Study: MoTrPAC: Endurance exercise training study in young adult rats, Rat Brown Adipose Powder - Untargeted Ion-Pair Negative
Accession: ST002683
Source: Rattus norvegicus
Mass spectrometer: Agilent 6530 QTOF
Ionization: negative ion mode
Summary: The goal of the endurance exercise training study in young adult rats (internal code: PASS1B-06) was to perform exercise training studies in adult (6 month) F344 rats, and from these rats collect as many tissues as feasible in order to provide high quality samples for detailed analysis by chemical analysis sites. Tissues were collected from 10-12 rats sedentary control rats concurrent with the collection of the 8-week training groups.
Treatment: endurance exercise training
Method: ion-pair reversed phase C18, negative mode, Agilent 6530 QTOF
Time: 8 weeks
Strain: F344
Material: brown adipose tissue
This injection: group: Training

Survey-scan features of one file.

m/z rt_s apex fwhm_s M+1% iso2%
1082.167 680 3.3e4 6 81 -
1115.138 681 5.9e4 9 42 19
1137.120 682 2.6e4 9 46 23
766.106 683 2.0e5 6 27 11
788.087 683 4.8e4 6 28 11
1159.101 683 1.4e4 10 45 25
1103.144 686 1.8e4 7 - -
808.118 690 1.1e5 6 28 12
830.100 690 2.8e4 6 30 13
372.214 693 1.6e4 6 20 5
1122.188 700 1.9e4 7 47 21
212.980 701 1.3e4 5 - -
201.023 708 2.1e4 5 11 -
402.297 711 2.6e4 7 26 4
399.323 711 2.0e4 7 30 7
217.004 730 1.7e4 11 - -
836.150 731 2.3e4 6 27 11
225.927 732 2.3e4 19 - -
864.181 771 1.4e4 7 38 17
982.992 774 3.7e5 3 21 4
980.017 774 1.6e5 3 23 5
356.172 790 3.0e4 5 21 -
293.176 790 2.5e4 5 19 -
449.150 806 1.4e4 6 21 -
514.284 807 2.3e4 6 33 -
473.218 808 1.6e5 5 31 6
59.014 808 3.7e4 5 - -
558.328 808 1.9e4 6 40 -
447.134 815 4.6e4 5 - -
510.129 815 2.1e4 5 - -
532.111 815 1.6e4 5 26 -
448.174 818 6.0e4 5 - -
539.359 818 3.5e4 5 - -
445.199 818 2.0e4 5 30 -
543.336 818 2.0e4 5 - -
741.809 819 1.4e4 69 - -
277.181 821 6.2e4 5 20 -
401.899 825 1.3e4 82 - -
542.334 826 1.0e6 5 33 7
539.359 826 5.8e5 5 33 8
486.876 826 1.5e4 70 - -
1019.702 826 1.4e4 4 - -
146.966 828 2.8e4 88 - -
571.854 829 1.5e4 77 - -
656.831 830 1.4e4 75 - -
59.014 834 2.4e4 12 - -
367.212 834 1.8e4 6 30 -
571.828 847 1.6e4 22 - -
470.240 850 2.0e4 20 - -
401.881 851 1.3e4 23 - -
656.801 851 1.3e4 23 - -
741.774 851 1.3e4 23 - -
501.278 853 4.3e4 4 25 -
486.854 853 1.4e4 23 - -
564.270 853 1.4e4 5 31 -
265.137 863 1.6e5 5 15 4
529.330 863 2.6e4 5 34 -
350.111 863 1.4e4 5 - -
297.141 867 5.0e5 9 18 5
552.063 867 2.3e4 9 22 8
561.335 868 6.1e4 9 33 11
382.115 868 5.1e4 9 18 6
467.089 868 2.8e4 9 24 8
637.038 868 2.1e4 9 24 -
722.011 868 1.5e4 11 32 11
205.153 872 2.0e4 5 21 -
309.164 875 4.0e4 4 - -
661.255 876 2.1e4 5 33 -
279.156 878 3.3e4 5 - -
982.963 878 3.3e4 8 - -
566.085 878 2.7e4 8 23 11
815.258 878 1.7e4 7 38 -
979.982 878 1.4e4 41 - -
301.158 879 4.4e4 5 27 10
361.178 879 4.3e4 4 26 10
651.059 879 2.0e4 9 23 12
619.273 880 9.7e4 4 34 -
704.248 880 1.3e4 4 37 -
421.216 881 1.5e5 3 22 -
645.308 881 3.3e4 9 43 18
353.191 881 2.8e4 6 17 -
643.277 884 1.4e4 4 - -
619.279 886 5.5e5 5 32 8
704.254 886 7.8e4 5 37 9
789.230 886 3.1e4 5 39 10
874.206 886 2.0e4 5 38 12
507.264 886 1.4e4 4 - -
701.280 886 1.3e4 5 32 -
568.258 887 3.2e4 3 36 -
596.282 888 4.6e4 4 - -
680.254 888 2.8e4 4 - -
410.236 890 1.5e4 4 - -
410.162 891 5.7e4 9 - -
386.237 891 4.4e4 5 31 8
555.305 891 3.0e4 4 - -
585.256 891 2.0e4 5 36 -
552.331 891 1.7e4 6 28 10
325.185 892 7.9e5 9 32 7
500.279 892 1.1e5 5 31 5
589.389 892 8.4e4 10 36 11
